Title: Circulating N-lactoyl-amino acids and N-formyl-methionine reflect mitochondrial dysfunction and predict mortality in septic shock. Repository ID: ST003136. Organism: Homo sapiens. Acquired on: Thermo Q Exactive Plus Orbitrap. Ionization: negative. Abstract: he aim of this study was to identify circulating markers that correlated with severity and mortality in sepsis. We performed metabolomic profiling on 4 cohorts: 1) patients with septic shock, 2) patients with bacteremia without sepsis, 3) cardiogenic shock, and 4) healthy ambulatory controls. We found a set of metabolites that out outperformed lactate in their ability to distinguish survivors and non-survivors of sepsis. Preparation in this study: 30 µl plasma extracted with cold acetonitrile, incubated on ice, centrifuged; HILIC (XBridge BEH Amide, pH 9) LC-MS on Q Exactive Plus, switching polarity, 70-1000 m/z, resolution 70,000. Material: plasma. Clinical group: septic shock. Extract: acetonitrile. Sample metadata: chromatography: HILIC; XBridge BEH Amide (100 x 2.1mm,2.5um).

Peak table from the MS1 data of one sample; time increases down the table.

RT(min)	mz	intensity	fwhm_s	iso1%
4.60	222.098	3.2e5	7	-
4.60	194.046	1.3e5	7	-
4.60	147.066	1.2e5	7	-
4.60	213.113	1.2e5	6	-
4.60	727.938	1.1e5	7	-
4.60	372.097	8.2e4	7	-
4.60	132.996	8.1e4	7	-
4.60	191.108	5.6e4	7	-
4.60	220.945	4.9e4	21	-
4.60	299.098	4.7e4	6	-
4.60	578.130	4.5e4	11	-
4.60	89.053	4.2e4	6	-
4.60	310.108	4.1e4	7	-
4.60	625.154	3.8e4	10	-
4.60	466.149	3.7e4	6	-
4.60	729.935	3.7e4	5	-
4.60	363.123	3.6e4	8	-
4.60	150.056	3.4e4	42	-
4.60	572.122	3.0e4	7	-
4.62	157.025	5.2e5	5	-
4.62	255.088	2.6e5	5	-
4.62	113.036	2.5e5	6	-
4.62	163.061	1.9e5	6	-
4.62	100.041	1.8e5	11	-
4.62	259.013	1.7e5	6	-
4.62	128.035	1.6e5	16	-
4.62	211.001	1.3e5	5	-
4.62	147.030	1.3e5	7	-
4.62	302.661	1.2e5	6	47
4.62	223.097	1.0e5	5	-
4.62	127.051	8.9e4	5	-
4.62	253.072	4.9e4	5	-
4.62	200.986	4.9e4	27	-
4.62	193.035	4.5e4	13	-
4.62	113.061	4.2e4	6	-
4.62	225.088	3.2e4	14	-
4.64	199.084	8.3e5	6	8
4.64	328.107	5.5e5	5	-
4.64	99.007	4.6e5	21	-
4.64	556.148	3.7e5	11	27
